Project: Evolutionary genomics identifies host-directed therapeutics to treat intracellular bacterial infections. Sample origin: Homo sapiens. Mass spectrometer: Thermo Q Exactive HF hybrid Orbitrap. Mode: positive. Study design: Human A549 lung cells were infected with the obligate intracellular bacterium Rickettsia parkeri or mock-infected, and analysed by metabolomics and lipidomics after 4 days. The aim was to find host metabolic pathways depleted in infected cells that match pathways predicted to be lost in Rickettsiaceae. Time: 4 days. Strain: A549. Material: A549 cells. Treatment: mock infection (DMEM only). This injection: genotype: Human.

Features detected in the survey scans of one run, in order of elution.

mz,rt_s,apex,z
249.0121,608,2.7e5,-
82.0138,608,2.6e5,-
100.0757,608,1.6e6,-
654.0606,608,5.7e5,1
669.8668,608,5.4e5,-
323.0908,608,2.3e5,-
206.0551,608,3.0e5,-
293.1354,609,3.8e5,-
61.0398,609,9.0e5,-
624.1435,609,4.5e5,2
318.0677,609,3.8e5,2
307.0830,610,1.7e6,2
284.1715,610,1.4e6,1
635.1268,610,1.3e6,1
179.0484,610,8.5e5,-
312.1775,610,7.9e5,1
68.1274,610,7.2e5,-
122.0811,610,5.8e5,-
308.0909,610,4.1e5,-
68.1286,610,3.6e5,-
153.2870,610,3.1e5,-
280.6736,610,3.1e5,2
166.1136,610,2.6e6,2
355.0738,610,2.0e6,1
423.2326,610,8.7e5,2
455.2539,610,4.9e5,2
230.6347,610,3.1e5,-
750.0725,610,2.9e5,3
152.1105,611,6.2e5,-
216.6317,611,3.6e5,-
223.6270,611,3.1e5,-
723.6933,611,2.7e5,3
303.2136,611,1.5e6,1
95.0491,611,7.9e5,-
93.0738,611,1.4e6,-
106.0862,611,1.1e6,-
90.0550,611,5.6e5,-
243.0739,611,3.8e5,-
383.5292,612,4.6e5,-
275.2076,613,7.1e5,-
487.2130,613,5.3e5,1
77.0389,613,3.1e5,-
428.0365,613,1.9e6,1
545.2751,613,1.0e6,2
252.1502,613,4.3e5,-
180.6211,613,2.7e5,-
363.8525,614,7.0e5,3
74.0964,614,1.3e6,-
214.1469,614,2.3e5,-
95.0491,614,9.6e5,-
403.9992,614,6.0e5,-
606.0840,614,4.0e5,-
341.0032,615,2.2e6,1
322.9925,615,1.4e6,1
249.0539,615,5.5e5,-
220.0816,615,2.8e5,-
567.2934,615,2.7e5,2
617.9485,615,2.5e5,-
581.0415,616,1.3e6,1
422.0358,616,1.0e6,1
66.4507,616,4.5e5,-
97.0284,616,3.7e5,-
706.0823,616,4.3e5,-
618.0741,617,4.4e5,-
603.0087,617,8.6e5,1
565.1033,617,3.1e5,3
617.8235,617,2.8e5,-
705.9394,617,2.6e5,-
484.6612,617,2.6e5,-
706.3692,617,2.4e5,-
128.0193,617,2.4e6,-
265.0156,617,4.9e5,-
484.5184,617,4.2e5,-
564.9364,617,3.0e5,3
95.0491,618,8.2e5,-
823.4281,618,3.5e5,3
706.2260,619,3.7e5,-
823.9292,619,2.7e5,2
385.1336,619,2.2e5,-
823.5953,619,5.5e5,-
640.0449,620,3.8e5,-
587.6185,620,2.6e5,3
444.0315,621,4.2e5,-
425.0441,623,5.8e5,-
709.9346,623,4.5e5,-
710.0780,623,2.7e5,-
710.2215,623,2.3e5,-
828.0889,623,8.7e5,-
828.7574,623,2.5e5,-
827.9223,623,5.1e5,3
106.0863,624,1.1e6,1
88.0757,624,9.2e5,-
828.4233,624,4.8e5,-
827.7543,624,2.6e5,-
196.1590,624,2.3e5,-
100.0757,625,1.9e6,-
125.9862,625,1.5e6,-
74.0964,625,1.2e6,-
77.0390,625,3.6e5,-
709.7914,625,3.1e5,-
362.9851,625,2.8e5,-
358.0296,625,1.5e6,1
185.0232,626,3.8e5,-
143.9968,626,6.7e5,-
74.0601,626,6.2e5,-
214.0310,628,2.7e5,-
74.0964,630,1.1e6,-
95.0491,630,1.3e6,-
218.9840,631,3.5e5,-
214.1453,632,2.6e5,-
84.9597,632,8.0e5,-
77.0390,632,5.1e5,-
214.0701,632,3.2e5,-
214.0330,632,3.0e5,-
88.0756,633,1.0e6,-
74.0600,633,6.6e5,-
214.0296,633,2.4e5,-
100.0757,634,2.0e6,-
114.0913,634,8.5e5,-
841.8655,635,2.3e5,-
114.0913,635,7.8e5,-
606.9196,635,7.0e5,1
623.9463,635,5.2e5,-
600.9193,635,3.0e5,-
74.0964,638,1.2e6,-
114.0913,638,8.5e5,-
214.1472,639,2.8e5,-
841.9522,640,2.4e5,-
88.0757,640,1.1e6,-
456.6342,642,2.3e5,-
100.0757,642,2.0e6,-
106.0863,643,1.3e6,-
88.0757,643,1.1e6,-
537.6611,643,6.6e5,2
74.0965,644,1.1e6,-
196.1778,644,2.4e5,-
100.0757,645,1.9e6,-
214.0307,646,3.1e5,-
214.1085,646,2.8e5,-
106.0862,646,1.3e6,-
74.0964,646,1.2e6,-
599.1653,646,6.6e5,2
100.0757,647,2.2e6,-
841.8691,648,2.2e5,-
196.1735,648,4.2e5,-
125.9862,649,1.4e6,-
196.1793,650,2.6e5,-
135.1015,650,7.1e5,-
100.0759,651,1.8e6,-
74.0964,651,1.3e6,-
88.0757,651,1.2e6,-
214.1495,651,2.5e5,-
95.0491,652,1.7e6,-
74.0600,653,7.2e5,-
95.0491,654,1.6e6,-
84.0444,654,4.8e5,-
61.0398,654,1.3e6,-
74.0964,654,1.2e6,-
95.0491,657,1.6e6,-
214.1119,658,2.7e5,-
88.0757,659,1.3e6,-
74.0964,659,1.2e6,-
114.0913,659,8.9e5,-
214.0329,659,2.8e5,-
129.1386,660,3.9e5,-
102.0549,661,4.6e5,-
61.0398,663,1.5e6,-
214.0736,664,4.4e5,-
214.1456,664,4.2e5,-
88.0757,664,1.2e6,-
100.0757,665,2.1e6,-
74.0964,666,1.3e6,-
95.0491,669,2.0e6,-
74.0964,670,1.3e6,-
74.0600,670,7.8e5,-
77.0390,671,6.7e5,1
214.0306,671,3.7e5,-
95.0491,672,2.0e6,-
88.0757,672,1.6e6,-
61.0398,674,1.5e6,-
88.0757,674,1.4e6,-
74.0964,674,1.2e6,-
100.0756,676,2.2e6,-
74.0600,676,8.3e5,-
61.0399,677,1.4e6,-
74.0964,677,1.3e6,-
114.0913,677,1.0e6,-
214.1453,678,3.4e5,-
142.0037,679,2.4e5,-
95.0491,679,2.2e6,-
214.0798,679,9.7e5,-
114.0549,679,2.5e5,-
100.0756,683,2.2e6,-
74.0964,683,1.4e6,-
84.0444,683,5.7e5,-
88.0757,683,2.0e6,-
114.0913,683,1.1e6,-
93.0738,684,1.1e6,-
106.0862,684,1.8e6,-
95.0491,685,2.3e6,-
102.0549,685,5.9e5,-
77.0390,686,7.0e5,-
74.0600,688,1.0e6,-
107.0702,688,2.6e5,-
100.0757,689,2.2e6,-
116.0706,689,7.6e5,-
61.0398,690,1.7e6,-
214.0989,690,1.3e6,-
77.0390,690,6.9e5,1
214.1475,690,3.8e5,-
84.0444,690,5.7e5,1
146.9802,691,2.3e5,-
88.0757,691,2.0e6,-
95.0491,692,2.5e6,-
214.0701,693,4.5e5,-
100.0757,693,2.3e6,-
196.1589,693,2.2e5,-
93.0738,693,9.1e5,-
74.0964,694,1.3e6,-
88.0757,694,1.9e6,-
114.0913,695,1.1e6,-
95.0491,696,2.4e6,-
84.0444,696,6.7e5,-
88.0757,696,2.0e6,-
136.0617,696,5.5e5,-
129.1385,697,2.2e5,-
95.0491,698,2.3e6,-
214.0300,699,3.6e5,-
105.0447,699,2.3e5,-
214.1119,699,2.5e5,-
95.0491,700,2.6e6,-
74.0600,700,9.2e5,-
214.1467,700,3.8e5,-
88.0757,703,2.0e6,-
114.0913,703,1.1e6,-
100.0756,703,2.2e6,-
842.1173,704,2.9e5,-
842.0349,705,3.6e5,-
841.6165,705,3.3e5,-
214.0333,705,3.7e5,-
61.0398,706,1.8e6,-
214.1437,706,2.6e5,-
842.0342,708,3.1e5,-
841.7826,710,4.4e5,-
841.5324,710,3.0e5,3
214.0798,710,9.7e5,-
61.0398,711,1.7e6,-
841.9508,712,3.9e5,-
142.0037,712,2.3e5,-
74.0964,712,1.2e6,-
135.1015,712,9.2e5,-
231.1212,712,2.2e5,-
61.0398,713,1.6e6,-
842.1178,713,2.9e5,-
214.1487,715,3.0e5,-
74.0964,715,1.3e6,-
841.7010,717,4.7e5,-
214.0297,717,2.7e5,-
842.0336,717,2.9e5,-
74.0964,719,1.2e6,-
214.1457,719,3.3e5,-
114.0913,720,1.1e6,-
95.0491,721,1.8e6,-
61.0398,722,1.7e6,-
